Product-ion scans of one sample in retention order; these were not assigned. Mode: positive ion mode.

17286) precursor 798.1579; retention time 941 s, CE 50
# >50%
772.9184,587.9841

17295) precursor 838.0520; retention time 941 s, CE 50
# >50%
129.1029,110.0714
# 15-50%
125.1320,120.0811

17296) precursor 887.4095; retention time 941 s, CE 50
# >50%
882.5316,830.4023,782.8095,758.3361,726.2338,676.0015,672.7681,639.9219,529.5861,521.1783,490.7042,466.2295,455.0331,424.9388,423.3779,411.9466,401.7414

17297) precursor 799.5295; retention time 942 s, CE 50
# >50%
791.4053,767.4493,656.3745,654.3611,591.3287

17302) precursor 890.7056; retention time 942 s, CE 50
# >50%
768.4439,767.4424,654.3580
# 15-50%
867.5110,866.5142,820.4863,813.4163,772.4274,749.4434,656.3599,655.3634,637.3309,593.3280,553.3122,538.2214,524.2495,445.2060,400.1646

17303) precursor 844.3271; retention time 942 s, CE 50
# >50%
704.6434,654.3583

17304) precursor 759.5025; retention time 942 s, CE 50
# >50%
637.3274

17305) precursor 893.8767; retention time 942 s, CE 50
# >50%
870.4926,767.4500,724.3734,610.3306

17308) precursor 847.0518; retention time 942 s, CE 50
# >50%
767.4395

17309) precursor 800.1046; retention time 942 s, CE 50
# >50%
505.7052,409.0801

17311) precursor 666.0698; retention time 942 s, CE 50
# >50%
524.0750,263.7073,111.3106

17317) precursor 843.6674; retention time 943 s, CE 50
# >50%
772.4246,767.4448,749.4348,655.3497,654.3600,582.1092,553.3099,425.2089

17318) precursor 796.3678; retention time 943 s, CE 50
# >50%
767.4454,654.3555,638.7036

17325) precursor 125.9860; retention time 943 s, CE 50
# >50%
108.0446,84.9598
# 15-50%
67.9323

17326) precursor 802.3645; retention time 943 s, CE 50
# >50%
767.4734,767.2753

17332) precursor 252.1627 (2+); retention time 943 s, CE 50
# >50%
84.0807
# 15-50%
169.0976,129.1018,117.1023,100.0757
# <15%
307.7271,290.0597,216.8081,101.3304,89.9839,83.7195,77.1037,72.2579,54.1741

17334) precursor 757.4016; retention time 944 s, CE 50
# >50%
755.6522,654.3628
# 15-50%
655.3607,636.8538,575.3087,553.3062,538.2251,524.2521

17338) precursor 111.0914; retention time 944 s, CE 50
# >50%
111.0916
# 15-50%
70.0650

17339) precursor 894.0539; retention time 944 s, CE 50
# >50%
887.4167,767.4515

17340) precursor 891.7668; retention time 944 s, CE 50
# >50%
767.4395,654.3559,400.1652
# 15-50%
866.4895,777.4435,772.4144,553.3049

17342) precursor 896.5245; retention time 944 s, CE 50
# >50%
655.3518,638.3347

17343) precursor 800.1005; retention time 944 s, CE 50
# >50%
799.5803
# 15-50%
1055.5823

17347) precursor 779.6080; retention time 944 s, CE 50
# >50%
421.6410

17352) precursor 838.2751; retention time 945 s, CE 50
# >50%
594.2566,454.5966

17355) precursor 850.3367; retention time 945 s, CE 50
# >50%
662.0866

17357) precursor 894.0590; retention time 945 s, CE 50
# >50%
891.1798,767.4409

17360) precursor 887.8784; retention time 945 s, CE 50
# >50%
870.2117

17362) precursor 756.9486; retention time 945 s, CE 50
# >50%
654.3589,553.3123,442.1927

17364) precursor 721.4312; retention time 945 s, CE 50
# >50%
717.6751,654.3589,645.8487

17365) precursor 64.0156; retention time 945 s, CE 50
# >50%
55.2683,43.7372

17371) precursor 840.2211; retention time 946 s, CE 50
# >50%
654.8785

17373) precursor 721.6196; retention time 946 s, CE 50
# >50%
699.4035,689.3195,682.5306,620.5103,573.3074,569.0781,563.2923,559.9647,443.6598,442.9690

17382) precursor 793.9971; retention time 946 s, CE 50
# >50%
110.0713,93.6956,84.0811

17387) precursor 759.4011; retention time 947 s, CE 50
# >50%
1092.6805,759.4332

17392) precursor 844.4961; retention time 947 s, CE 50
# >50%
470.9432

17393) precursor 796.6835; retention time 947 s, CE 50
# >50%
767.4329,654.3600
# 15-50%
749.4467,681.3297,656.3662,637.3381,607.3564,592.3284,564.2753,553.3059,546.2599,484.8588,476.2644,467.1902,466.2832,449.2513,441.1903,417.2121

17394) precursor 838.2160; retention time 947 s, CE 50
# >50%
110.0714
# 15-50%
613.4724,312.9043,132.0938,129.1008

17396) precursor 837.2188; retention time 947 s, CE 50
# >50%
110.0712
# 15-50%
228.4283,188.9850,187.6974,175.7384,129.1025,118.7232,107.1993,94.5299

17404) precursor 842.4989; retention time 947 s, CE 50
# >50%
3896.2383,1699.7971,842.3564

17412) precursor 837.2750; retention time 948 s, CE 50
# >50%
110.0707
# 15-50%
633.1342,586.4707,532.9637,129.1027,120.0814,94.1200
# <15%
107.8710,92.9994

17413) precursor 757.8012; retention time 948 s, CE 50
# >50%
753.5533,655.3600,654.3621
# 15-50%
751.4210,716.4176,553.3181,400.1614

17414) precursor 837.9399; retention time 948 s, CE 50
# >50%
576.6207,352.6971,120.0806,110.0711
# 15-50%
215.8143

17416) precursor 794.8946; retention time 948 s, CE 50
# >50%
729.5505,130.0397,110.0715
# 15-50%
174.2887

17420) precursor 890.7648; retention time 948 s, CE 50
# >50%
767.4446,654.3575,553.3077
# 15-50%
867.4990,866.5016,820.4882,813.4252,772.4274,768.4474,749.4433,656.3663,655.3613,637.3328,546.2571,524.2470,497.2126,467.1886,466.2783

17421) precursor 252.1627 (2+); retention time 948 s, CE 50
# >50%
84.0806
# 15-50%
117.1023,100.0755
# <15%
375.2232,228.1711,169.0971,133.6153,130.0863,129.1024,127.0864,102.0551,100.5916,85.0647,84.0445,67.0543,60.0809,58.0652,56.0492

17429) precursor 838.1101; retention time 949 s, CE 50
# >50%
110.0709
# 15-50%
666.2183,611.3095,378.2411,129.1025

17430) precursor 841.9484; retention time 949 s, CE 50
# >50%
767.4413,654.3560,553.3082
# 15-50%
820.4860,813.4133,778.4205,772.4151,768.4458,750.4265,749.4385,656.3644,655.3686,637.3354,607.3605,538.2272,467.1879,412.2206,400.1620

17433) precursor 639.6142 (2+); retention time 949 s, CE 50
# >50%
445.4649,228.4129,222.2373,171.0981,146.0562

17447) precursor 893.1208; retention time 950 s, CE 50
# >50%
893.1263,889.7045,767.4456,654.3582
# 15-50%
866.4959,553.3110,467.1882

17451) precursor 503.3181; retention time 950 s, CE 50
# >50%
503.3190,117.1024,100.0755,84.0810
# 15-50%
375.2245,169.0977,58.0653

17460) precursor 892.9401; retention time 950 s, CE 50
# >50%
866.4990,767.4521,655.3631,654.3591
# 15-50%
417.0095,402.5765

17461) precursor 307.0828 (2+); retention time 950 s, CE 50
# >50%
130.0490,84.0443
# 15-50%
231.0428,177.0322
# <15%
447.0170,295.5872,212.5780,145.2827,69.3554

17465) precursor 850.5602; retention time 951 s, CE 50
# >50%
590.9310,469.1060,431.8558

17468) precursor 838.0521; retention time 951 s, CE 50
# >50%
129.1022,110.0714
# 15-50%
120.0809,103.0560,98.0234

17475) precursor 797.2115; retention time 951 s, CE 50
# >50%
767.4407,654.3567,553.3113
# 15-50%
794.4201,773.4318,772.4281,771.4247,768.4395,737.3947,656.3731,655.3594,637.3375,621.3442,593.3312,566.3087,538.2269,497.2162,467.1889

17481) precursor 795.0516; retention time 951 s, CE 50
# >50%
228.4214,110.0713
# 15-50%
462.9624,176.1144,114.2885,94.1583

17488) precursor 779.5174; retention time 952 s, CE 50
# >50%
480.5274

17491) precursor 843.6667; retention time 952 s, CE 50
# >50%
767.4437,749.4518,654.3611
# 15-50%
794.4230,553.3125

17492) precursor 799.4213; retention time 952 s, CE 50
# >50%
791.4159,654.3644

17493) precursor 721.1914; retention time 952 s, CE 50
# >50%
2436.0769,1951.5992,841.5557,780.4116,767.4408

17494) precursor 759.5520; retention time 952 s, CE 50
# >50%
757.2502,553.3102,457.8985

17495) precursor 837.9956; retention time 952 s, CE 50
# >50%
110.0712
# 15-50%
660.4998,217.9428,120.0815,101.9720

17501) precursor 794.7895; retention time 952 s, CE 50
# >50%
677.1924,630.0494,167.8808,129.1024,110.0709,84.0807

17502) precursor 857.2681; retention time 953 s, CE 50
# >50%
854.5266,851.6744,790.4706
# 15-50%
606.5115

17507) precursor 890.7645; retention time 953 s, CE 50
# >50%
767.4417,654.3565
# 15-50%
866.4959,820.4868,813.4194,791.4163,772.9257,772.4224,768.4460,749.4374,656.3658,655.3621,637.3309,553.3068,538.2278,467.1896,445.2101,400.1605

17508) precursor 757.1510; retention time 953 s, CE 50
# >50%
749.4493,654.3623,553.3020,467.1889
# 15-50%
757.1596,670.3665,645.3348,628.0107,571.3162

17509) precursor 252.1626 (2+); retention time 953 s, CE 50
# >50%
84.0806
# 15-50%
117.1025,100.0759
# <15%
375.2244,313.6221,228.1725,220.6475,183.1509,169.0972,138.0701,129.1031,84.0444,76.0782,73.9703,58.7822,58.0651,57.5075,56.0497

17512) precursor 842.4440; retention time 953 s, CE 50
# >50%
839.7482,837.1956,772.4225,767.4306,654.3613
# 15-50%
524.2467,496.2486,403.5560

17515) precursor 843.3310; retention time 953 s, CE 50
# >50%
633.4371,583.4014,569.1708

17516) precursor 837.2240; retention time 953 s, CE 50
# >50%
110.0712
# 15-50%
792.4456,590.5555,129.1027,120.0812

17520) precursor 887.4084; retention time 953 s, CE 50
# >50%
3141.7864,1051.8040

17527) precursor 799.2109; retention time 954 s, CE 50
# >50%
688.6325,654.3617

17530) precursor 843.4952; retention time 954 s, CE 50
# >50%
784.9146,767.4441,654.3575

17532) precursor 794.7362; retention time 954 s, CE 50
# >50%
786.0975,138.8304,136.5157,111.4150

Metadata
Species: Homo sapiens (uninfected)
Instrument: Thermo Orbitrap Exploris 240
Health: uninfected
Time: 8 h
Dose: 41 µM
Material: red blood cells
Run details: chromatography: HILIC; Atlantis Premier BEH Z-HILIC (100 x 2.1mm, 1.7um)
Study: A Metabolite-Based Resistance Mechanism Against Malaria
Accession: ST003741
